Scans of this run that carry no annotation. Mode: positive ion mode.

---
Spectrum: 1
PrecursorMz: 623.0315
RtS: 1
productMz: [540.007,623.032,477.991,558.015,475.994,393.970,455.987,413.974,415.970,331.952,541.012,457.985,351.963,289.944,478.983,290.929,353.957,287.947]
rel: [100,94,42,35,24,24,19,16,16,14,11,9,8,8,6,5,5,5]

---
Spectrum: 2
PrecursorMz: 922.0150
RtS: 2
productMz: [922.014,790.000,677.965,545.957,643.991,248.969]
rel: [100,6,4,3,3,3]

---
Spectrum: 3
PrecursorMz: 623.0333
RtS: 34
productMz: [540.004,623.033,477.989,558.016,475.993,455.986,393.968,415.972,413.979,331.954,541.010,351.960,478.984,457.979,269.938,311.944,290.928,289.937]
rel: [100,87,38,36,27,24,19,18,16,14,13,9,7,7,6,6,6,6]

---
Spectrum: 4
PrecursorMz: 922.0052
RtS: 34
productMz: [159.021,789.988,296.087,678.990,764.060]
rel: [100,91,75,67,67]

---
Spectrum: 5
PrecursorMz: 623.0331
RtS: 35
productMz: [540.006,623.031,477.988,558.018,475.994,393.968,413.975,455.987,541.003,331.952,415.971,351.958,289.942,457.979,353.956,329.960,478.979,290.927]
rel: [100,89,42,34,22,20,17,16,14,13,13,10,8,6,6,6,6,6]

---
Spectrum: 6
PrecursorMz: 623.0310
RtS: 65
productMz: [540.007,623.031,477.989,558.015,393.971,455.985,475.992,415.972,413.981,541.010,331.952,457.982,351.958,289.944,287.947,373.962,333.950,353.956]
rel: [100,92,34,28,23,20,17,15,12,10,10,7,7,6,6,5,5,5]

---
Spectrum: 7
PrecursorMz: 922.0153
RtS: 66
productMz: [922.015,790.001,789.699]
rel: [100,6,3]

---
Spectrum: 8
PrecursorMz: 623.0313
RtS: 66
productMz: [540.006,623.034,477.989,558.014,393.971,455.986,475.997,413.977,415.972,331.950,541.008,351.964,289.944,457.979,329.957,291.939,287.950,353.954]
rel: [100,92,41,34,28,21,21,19,17,14,11,10,9,7,6,6,6,5]

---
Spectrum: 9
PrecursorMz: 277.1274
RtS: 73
productMz: [261.099,277.128,262.102,247.082,105.034,216.099,123.060,233.107,234.104,219.093,216.081,105.018,201.104,244.100,220.093,145.003,201.924,213.922]
rel: [100,41,36,23,19,15,15,12,11,9,8,7,6,6,6,5,5,5]

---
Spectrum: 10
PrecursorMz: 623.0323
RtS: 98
productMz: [540.008,623.030,477.990,558.020,393.972,475.995,455.988,415.974,541.012,331.953,413.975,351.960,289.943,457.989,353.961,290.925,269.936,329.958]
rel: [100,94,37,33,26,22,18,17,13,12,12,9,7,6,6,5,5,5]

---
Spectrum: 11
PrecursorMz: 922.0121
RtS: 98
productMz: [922.011,790.014,512.900]
rel: [100,5,3]

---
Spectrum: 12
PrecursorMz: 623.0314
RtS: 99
productMz: [540.007,623.032,477.990,558.018,393.967,475.993,455.987,413.974,331.953,415.974,541.005,351.957,289.941,457.986,353.954,373.962,478.983,333.948]
rel: [100,93,39,31,19,19,19,15,12,11,11,10,7,6,6,6,5,5]

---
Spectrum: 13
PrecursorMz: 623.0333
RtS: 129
productMz: [540.006,623.031,477.987,558.018,393.970,475.993,455.986,331.954,413.976,541.010,415.969,351.957,289.942,457.987,478.988,539.884,353.958,269.940]
rel: [100,96,41,33,32,24,19,16,15,12,12,8,8,7,7,6,5,5]

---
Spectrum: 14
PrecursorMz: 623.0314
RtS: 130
productMz: [540.006,623.033,477.988,558.016,393.970,475.992,455.990,413.976,541.006,415.973,331.955,351.958,289.944,457.978,287.945,353.953,478.988,395.974]
rel: [100,100,36,35,24,24,19,18,14,12,12,9,8,7,5,5,5,5]

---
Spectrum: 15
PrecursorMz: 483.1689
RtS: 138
productMz: [307.140,277.086,308.147,292.106,292.076,123.067,274.107,211.936,273.019,249.109,356.887,275.104]
rel: [100,13,11,6,5,5,4,4,3,3,3,3]

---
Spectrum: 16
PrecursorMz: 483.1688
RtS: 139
productMz: [307.137,308.142,277.089,292.116,289.132,275.102,274.112,278.103,259.083,153.062,220.073]
rel: [100,22,14,11,4,4,4,4,4,3,3]

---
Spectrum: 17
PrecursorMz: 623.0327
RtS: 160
productMz: [623.032,540.006,477.990,558.016,475.991,393.970,455.989,413.977,331.954,415.971,541.007,351.958,478.967,289.946,457.990,559.015,290.928,353.956]
rel: [100,96,44,33,26,18,17,16,16,12,11,11,7,6,6,6,6,5]

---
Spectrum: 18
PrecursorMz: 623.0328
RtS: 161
productMz: [540.007,623.031,477.991,558.015,455.986,475.996,393.971,331.954,413.976,415.973,541.007,289.942,457.983,351.962,478.990,291.939,287.944,373.963]
rel: [100,80,37,31,21,20,20,16,15,14,9,9,7,6,5,5,5,5]

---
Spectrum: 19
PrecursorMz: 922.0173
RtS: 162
productMz: [922.015,301.073,302.076,644.023,303.070,499.998,228.040,677.987,605.124,840.670,485.536,713.956]
rel: [100,31,9,4,3,3,3,3,2,2,2,2]

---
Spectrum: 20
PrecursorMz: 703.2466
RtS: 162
productMz: [644.015,645.017,413.272,622.033,698.019,378.158,377.136,643.889,468.062,315.143,456.991]
rel: [100,15,8,6,6,5,5,5,4,4,4]

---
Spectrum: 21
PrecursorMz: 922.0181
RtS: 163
productMz: [922.013,301.065,677.976,622.006,643.934,413.109,732.641,832.213,533.138,644.026]
rel: [100,22,6,5,4,4,4,3,3,3]

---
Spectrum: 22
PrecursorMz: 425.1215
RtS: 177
productMz: [249.087,251.087,425.123,291.096,249.036,250.090,249.013,203.102,149.017,293.069,247.081,188.044,125.064,211.082,254.073,369.010,396.142,181.088]
rel: [100,49,31,13,11,10,8,7,6,4,4,4,4,4,4,4,4,4]

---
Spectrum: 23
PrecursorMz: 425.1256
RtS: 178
productMz: [249.089,251.086,250.079,321.112,252.085,283.103,291.104,255.113,293.090,319.093,291.006,221.037,275.094,331.225,369.190,303.102,159.094,256.107]
rel: [100,35,20,14,11,9,9,9,7,7,7,7,6,6,6,5,5,5]

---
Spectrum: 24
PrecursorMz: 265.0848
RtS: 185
productMz: [265.084,249.054,193.018,251.052,195.014,250.054,220.064,179.026,223.060,123.083,249.000,110.075,206.042,212.109,178.088,184.090,170.060,213.081]
rel: [100,21,14,7,4,4,3,3,3,2,2,2,2,2,2,1,1,1]

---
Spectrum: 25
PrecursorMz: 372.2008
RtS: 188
productMz: [170.060,203.146,285.127,290.112,171.066,372.196,186.118,135.078,158.131,264.134,203.118,229.132,176.073,355.948,247.944,126.093,169.076,185.098]
rel: [100,45,20,19,19,13,11,9,8,8,7,7,7,7,7,7,6,6]

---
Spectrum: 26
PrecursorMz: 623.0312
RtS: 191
productMz: [540.005,623.030,477.988,558.018,393.970,455.989,475.992,415.970,413.978,541.002,331.952,289.944,351.956,353.951,291.940,457.982,478.982,290.923]
rel: [100,100,40,34,21,19,19,14,13,12,12,8,6,5,5,5,5,5]

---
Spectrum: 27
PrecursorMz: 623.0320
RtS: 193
productMz: [540.007,623.032,477.989,558.017,393.969,475.996,455.986,413.976,541.006,331.949,351.959,415.970,289.943,353.957,457.986,269.933,478.984,291.930]
rel: [100,95,43,34,25,25,21,14,13,13,11,11,8,8,7,5,5,4]

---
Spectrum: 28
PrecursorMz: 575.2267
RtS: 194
productMz: [408.201,575.227,409.200,392.209,336.145,410.216,351.146,422.222,134.061,390.178,203.094,391.197,275.149,329.067,557.228,498.252,287.148,136.078]
rel: [100,84,33,22,18,17,13,11,10,10,9,8,6,6,6,6,6,6]

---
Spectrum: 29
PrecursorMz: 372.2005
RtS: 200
productMz: [170.061,203.149,171.063,285.120,181.040,229.125,116.068,251.083,207.042,259.093,158.132,225.067]
rel: [100,21,11,8,7,6,4,4,4,4,3,3]

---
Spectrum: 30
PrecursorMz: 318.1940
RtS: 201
productMz: [241.097,283.108,256.092,255.110,226.074,242.102,133.087,229.094,240.086,212.093,284.113,302.102,227.089,213.105,241.049,301.111,275.018,227.127]
rel: [100,72,47,40,22,17,16,16,13,11,9,9,9,8,8,7,6,6]

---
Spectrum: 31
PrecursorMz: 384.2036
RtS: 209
productMz: [384.202,381.693,133.085,177.111,382.201,381.193,303.107,277.094,359.674,359.189,195.061,134.072,369.143,144.077,240.110,207.047,283.154,252.079]
rel: [100,8,7,6,3,2,2,2,2,2,2,1,1,1,1,1,1,1]

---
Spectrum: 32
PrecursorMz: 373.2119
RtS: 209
productMz: [133.085,177.113,194.080,221.138,152.068,283.173,287.143,144.081,347.166,134.090,193.068,239.156,175.094,131.072,178.121,195.088,235.079,299.152]
rel: [100,53,47,30,17,15,13,12,11,11,10,9,7,7,7,7,7,6]

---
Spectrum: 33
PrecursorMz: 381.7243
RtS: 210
productMz: [177.114,133.087,321.123,277.102,218.097,359.183,251.085,253.111,322.131,259.109,259.059,260.105,359.684,182.053,240.107,177.077,241.092,252.082]
rel: [100,68,57,42,31,30,29,28,27,26,26,25,24,24,23,22,20,20]

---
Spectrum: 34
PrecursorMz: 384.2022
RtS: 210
productMz: [384.206,133.093,178.123,331.216,322.086,296.154,382.183,345.138,313.201,254.087,296.095,322.138,132.060,283.176,177.108,161.070,161.053,188.074]
rel: [100,50,40,26,25,24,22,21,20,20,20,20,19,19,18,17,17,17]

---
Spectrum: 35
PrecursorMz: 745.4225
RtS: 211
productMz: [745.427,743.388,133.058,589.224,413.257,688.682,442.697,293.918,259.094,464.050]
rel: [100,13,5,4,4,4,3,3,3,3]

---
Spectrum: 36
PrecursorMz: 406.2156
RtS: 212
productMz: [406.215,403.710,177.108,133.086,403.202,404.213,221.134,207.048,277.100,178.111,251.070,196.085,321.128,262.126,175.084,177.074,283.162]
rel: [100,5,5,5,3,3,2,1,1,1,1,1,1,1,1,1,1]

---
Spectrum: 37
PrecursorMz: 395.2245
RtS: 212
productMz: [133.085,177.111,221.137,134.090,283.172,281.105,131.075,331.172,217.109,166.094,253.112,391.186,261.131,166.069,239.150,271.024,111.077,333.110]
rel: [100,92,20,16,15,12,12,11,10,9,9,8,8,8,7,7,7,7]

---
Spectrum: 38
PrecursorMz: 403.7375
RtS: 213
productMz: [133.087,177.110,251.077,240.108,277.102,188.095,283.177,221.148,347.193,359.179,381.209,375.195,217.109,102.061,331.157,361.191,306.158,111.080]
rel: [100,93,32,27,25,25,22,21,18,17,14,14,12,12,12,12,12,12]

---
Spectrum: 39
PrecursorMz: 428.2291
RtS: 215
productMz: [428.228,133.085,177.110,425.721,221.143,425.219,283.161,426.216,216.122,144.078,403.720,391.196,207.043,303.150,375.178,202.095,180.120]
rel: [100,6,5,3,2,2,1,1,1,1,1,1,1,1,1,1,1]

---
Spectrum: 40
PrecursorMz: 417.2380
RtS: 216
productMz: [133.088,177.114,221.137,283.178,178.116,144.081,195.132,347.178,375.191,261.137,239.148,414.203,415.250,241.103,186.088,299.069,132.870,357.225]
rel: [100,69,20,19,13,10,9,9,8,8,7,7,7,7,7,7,6,6]

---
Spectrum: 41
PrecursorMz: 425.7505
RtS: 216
productMz: [133.086,177.109,134.092,283.175,277.094,391.183,221.141,199.089,403.216,207.049,197.082,284.114,345.208,323.112,250.093,145.099,407.123,291.195]
rel: [100,87,37,36,28,28,27,26,25,25,20,20,19,19,18,18,17,17]

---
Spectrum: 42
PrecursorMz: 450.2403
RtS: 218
productMz: [450.241,177.110,133.086,447.239,448.239,447.733,188.103,240.121,277.089,435.220,375.192,218.106,222.146,287.135,221.139,251.075,283.182,349.193]
rel: [100,5,4,3,2,2,2,1,1,1,1,1,1,1,1,1,1,1]

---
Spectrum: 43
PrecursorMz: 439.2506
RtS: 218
productMz: [133.086,177.113,221.137,283.177,178.116,199.097,347.167,261.133,134.093,144.077,435.232,437.191,284.185,393.178,239.150,117.094,243.120,375.205]
rel: [100,72,33,15,13,11,10,9,9,8,8,8,7,7,7,7,7,6]

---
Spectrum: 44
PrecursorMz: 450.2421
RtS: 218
productMz: [450.243,133.086,177.111,447.739,283.155,221.135,391.193,435.215,243.125,218.114,305.154,347.151,136.078,293.158,447.248,207.055,375.201,263.108]
rel: [100,11,10,4,3,3,3,3,3,2,2,2,2,2,2,2,2,2]

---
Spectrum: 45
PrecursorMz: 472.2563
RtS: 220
productMz: [472.256,222.076,177.115,469.246,133.083,469.758,223.081,303.141,194.080,188.103,413.270,221.108,397.158,221.140,240.107,301.139,224.085,166.088]
rel: [100,17,9,7,7,6,4,3,3,3,2,2,2,2,2,2,1,1]

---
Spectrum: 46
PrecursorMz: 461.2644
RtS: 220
productMz: [133.085,177.113,221.139,283.180,239.150,349.179,375.196,199.076,435.221,199.101,287.145,131.072,208.074,347.149,178.118,134.092,305.161,309.200]
rel: [100,66,23,18,17,12,10,10,10,10,9,9,8,8,8,7,7,7]

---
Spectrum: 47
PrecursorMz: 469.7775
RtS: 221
productMz: [222.075,468.220,283.108,255.113,133.086,177.113,450.208,194.081,284.110,303.142,392.205,222.039,283.074,396.162,223.078,221.135,175.098,275.151]
rel: [100,73,41,28,28,23,18,14,13,12,11,10,10,10,10,9,9,8]

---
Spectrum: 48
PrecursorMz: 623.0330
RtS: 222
productMz: [540.007,623.033,477.989,558.019,393.970,475.993,455.985,413.975,415.971,331.953,541.007,289.941,351.960,457.986,395.969,333.947,478.981,353.958]
rel: [100,79,35,30,23,22,19,18,15,12,11,9,9,8,6,6,5,5]

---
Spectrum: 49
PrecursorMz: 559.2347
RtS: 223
productMz: [392.207,559.232,336.144,393.212,322.168,503.170,335.151,406.225,337.149,203.094,394.223,378.228,259.154,148.075,134.060,301.085,279.088,120.084]
rel: [100,77,40,35,17,14,13,13,11,10,10,9,8,8,8,4,4,4]

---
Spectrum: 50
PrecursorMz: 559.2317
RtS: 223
productMz: [392.206,559.233,393.211,336.146,322.166,406.226,335.147,337.151,378.224,503.176,148.074,203.096,394.220,134.060,279.089,504.170,120.082,271.158]
rel: [100,74,46,33,21,15,15,14,13,12,10,10,10,8,7,6,5,5]

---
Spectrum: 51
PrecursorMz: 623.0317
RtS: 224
productMz: [540.006,623.031,477.989,558.017,475.996,393.972,455.984,415.974,331.955,413.974,541.009,351.960,457.983,289.941,349.964,395.964,125.991,478.990]
rel: [100,98,38,35,24,23,21,17,17,15,12,10,8,7,6,6,5,5]

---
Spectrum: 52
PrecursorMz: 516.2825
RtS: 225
productMz: [516.280,462.268,177.109,354.248,208.065,335.237,460.243,126.021,353.245,337.250,227.144,478.256,336.244,200.154,133.085,221.140,283.160,393.242]
rel: [100,25,25,18,16,16,16,15,13,12,12,12,11,11,10,10,10,9]

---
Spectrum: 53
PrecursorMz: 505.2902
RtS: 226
productMz: [330.038,332.039,256.003,133.084,258.005,331.037,177.113,158.976,160.975,141.023,287.123,333.044,283.174,221.142,256.995,158.956,111.081,281.158]
rel: [100,45,43,22,22,15,13,12,9,8,7,6,6,5,5,5,5,4]

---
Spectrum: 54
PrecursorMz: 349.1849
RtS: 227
productMz: [259.083,243.088,274.103,289.129,244.090,231.086,257.101,273.100,260.080,275.105,271.064,258.096,242.080,290.140,216.063,230.077]
rel: [100,73,47,27,18,18,15,11,11,7,6,5,4,3,3,3]

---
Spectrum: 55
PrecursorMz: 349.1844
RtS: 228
productMz: [259.082,243.087,274.105,231.087,244.092,289.130,257.101,271.056,260.087,273.102,288.125,259.013,275.102,260.057,242.078,208.971,216.066,258.115]
rel: [100,52,43,15,14,12,11,10,6,6,5,5,5,3,3,3,3,3]

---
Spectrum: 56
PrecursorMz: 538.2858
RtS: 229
productMz: [148.004,484.246,413.266,502.260,485.252,395.255,359.229,484.180,486.254,520.276,520.256,482.168,380.150,338.256,177.116,337.247,521.265,482.214]
rel: [100,42,21,14,13,12,9,9,8,8,7,5,5,5,5,5,5,5]

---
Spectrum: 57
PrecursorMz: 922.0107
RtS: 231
productMz: [922.020,503.235,556.232,789.977,524.256,638.185,316.185,235.095,355.234,114.072,245.041,558.263,136.076,199.029,873.337]
rel: [100,5,5,5,5,4,4,4,4,4,4,4,4,4,4]

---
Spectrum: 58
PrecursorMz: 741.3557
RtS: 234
productMz: [572.353,616.340,741.358,573.355,554.337,617.340,574.338,618.351,513.260,697.361,555.334,536.241,575.355,495.269,554.268,599.353,223.052,724.361]
rel: [100,42,38,34,15,14,12,8,6,6,6,6,4,4,4,4,3,3]

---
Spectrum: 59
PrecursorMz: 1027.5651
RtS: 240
productMz: [462.261,478.263,480.271,496.270,498.288,514.280,460.251,464.283,463.262,516.290,497.279,479.261,208.062,481.281,515.285,335.232,465.271,479.214]
rel: [100,76,68,51,49,47,43,37,24,20,20,19,16,16,15,12,11,11]

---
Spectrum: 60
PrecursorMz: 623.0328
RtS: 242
productMz: [623.033,540.006,477.991,558.017,475.994,393.971,455.985,541.012,413.977,415.972,331.952,351.959,457.983,395.964,478.985,287.948,289.945,353.955]
rel: [100,94,37,35,24,21,17,13,13,13,12,9,6,5,5,5,4,4]

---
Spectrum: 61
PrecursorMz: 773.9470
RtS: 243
productMz: [462.266,480.276,498.287,463.269,337.251,481.280,516.298,464.268,499.290,338.255,482.277,517.300]
rel: [100,42,29,29,15,13,10,9,9,4,4,3]

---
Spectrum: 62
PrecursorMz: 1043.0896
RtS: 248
productMz: [538.280,498.289,480.277,462.266,1031.594,516.300,1032.596,539.287,499.290,481.281,463.273,1033.598,517.300,540.281,500.290,520.270,464.268,1034.599]
rel: [100,74,64,62,48,44,31,28,22,17,16,14,12,10,8,7,6,5]

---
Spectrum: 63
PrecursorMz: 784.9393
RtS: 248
productMz: [538.280,462.266,480.276,463.269,539.285,520.268,498.290,337.251,481.281,502.260,540.282,413.266,516.298,464.272,499.290,521.273,338.256,484.246]
rel: [100,89,41,30,28,21,19,14,11,10,10,9,8,7,7,7,5,4]

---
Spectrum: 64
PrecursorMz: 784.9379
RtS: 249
productMz: [538.279,462.266,480.277,539.282,463.270,520.267,498.291,337.252,502.257,481.283,464.268,540.286,413.266,499.289,516.300,521.273,484.251,338.257]
rel: [100,89,41,31,26,23,21,15,11,10,10,9,8,8,7,7,5,5]

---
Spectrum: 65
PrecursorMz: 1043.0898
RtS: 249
productMz: [538.280,498.288,462.266,480.275,1031.601,516.300,1032.596,539.282,499.293,463.269,481.279,1033.595,517.302,540.278,500.292,520.267,482.286,464.267]
rel: [100,67,67,61,47,40,30,29,21,16,16,15,14,8,7,6,6,5]

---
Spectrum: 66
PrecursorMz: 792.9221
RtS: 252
productMz: [462.266,480.280,463.271,538.278,337.252,498.284,500.214,481.283,464.272,518.224,520.265,560.268,554.245,499.283,319.239,516.302,338.258,482.265]
rel: [100,35,29,26,21,19,12,11,9,8,8,8,7,7,6,5,5,5]

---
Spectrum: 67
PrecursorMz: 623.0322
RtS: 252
productMz: [540.006,623.032,477.988,558.017,475.994,393.970,455.987,415.970,413.976,541.010,331.952,351.958,289.944,457.979,291.938,373.963,353.955,290.925]
rel: [100,97,41,36,25,22,22,14,14,12,10,9,9,6,5,5,5,5]

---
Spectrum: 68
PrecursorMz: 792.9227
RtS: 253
productMz: [462.265,480.279,538.274,463.274,337.251,498.285,520.276,500.210,481.274,464.262,499.291,539.289,554.245,338.254,516.297,560.260,319.238,502.269]
rel: [100,40,27,27,23,15,11,10,8,7,7,6,6,6,5,5,4,4]

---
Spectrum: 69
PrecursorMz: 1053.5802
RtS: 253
productMz: [538.279,462.266,480.279,498.285,539.284,463.266,520.271,337.249,516.298,481.276,464.267,502.253,499.290,540.282,560.264,413.268,521.271,1053.575]
rel: [100,93,44,36,30,29,23,14,14,14,11,9,9,9,9,9,8,8]

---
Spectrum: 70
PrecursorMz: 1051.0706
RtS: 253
productMz: [538.281,462.266,498.287,480.276,516.294,539.285,1031.591,463.267,481.276,499.292,1032.610,517.300,1033.571,520.273,500.283,482.275,464.260,337.254]
rel: [100,64,57,56,35,28,24,21,17,16,15,13,8,7,7,7,6,6]

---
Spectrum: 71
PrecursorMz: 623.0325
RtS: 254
productMz: [540.006,623.031,477.989,558.017,393.970,475.993,455.987,413.978,415.971,541.007,331.955,351.958,289.943,457.983,353.955,478.989,290.925,333.948]
rel: [100,98,41,36,28,23,20,16,16,12,11,10,8,7,6,6,5,5]

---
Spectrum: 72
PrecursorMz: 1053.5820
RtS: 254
productMz: [538.281,462.265,498.288,480.278,539.282,516.301,1053.578,463.271,1031.594,499.290,481.278,540.286,1032.606,517.300,520.269,1051.523,1033.526,1033.570]
rel: [100,52,42,40,32,29,22,19,13,12,11,10,10,9,8,7,6,6]

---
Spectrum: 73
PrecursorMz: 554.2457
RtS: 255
productMz: [554.244,536.239,518.214,537.251,538.236,500.213,538.282,516.197,126.025,199.149,254.201,501.184,153.089,159.116,539.245,413.271,502.240,470.219]
rel: [100,15,5,2,2,2,1,1,1,1,1,1,1,1,1,1,1,1]

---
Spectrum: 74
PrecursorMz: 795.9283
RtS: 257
productMz: [462.265,538.282,480.278,463.271,539.284,337.250,520.270,498.282,560.259,464.266,481.276,516.303,413.268,499.285,500.213,338.252,540.277,502.260]
rel: [100,71,48,31,26,20,19,15,13,12,12,9,9,9,8,7,6,6]

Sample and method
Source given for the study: animalia
Mass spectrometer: maXis
Preparation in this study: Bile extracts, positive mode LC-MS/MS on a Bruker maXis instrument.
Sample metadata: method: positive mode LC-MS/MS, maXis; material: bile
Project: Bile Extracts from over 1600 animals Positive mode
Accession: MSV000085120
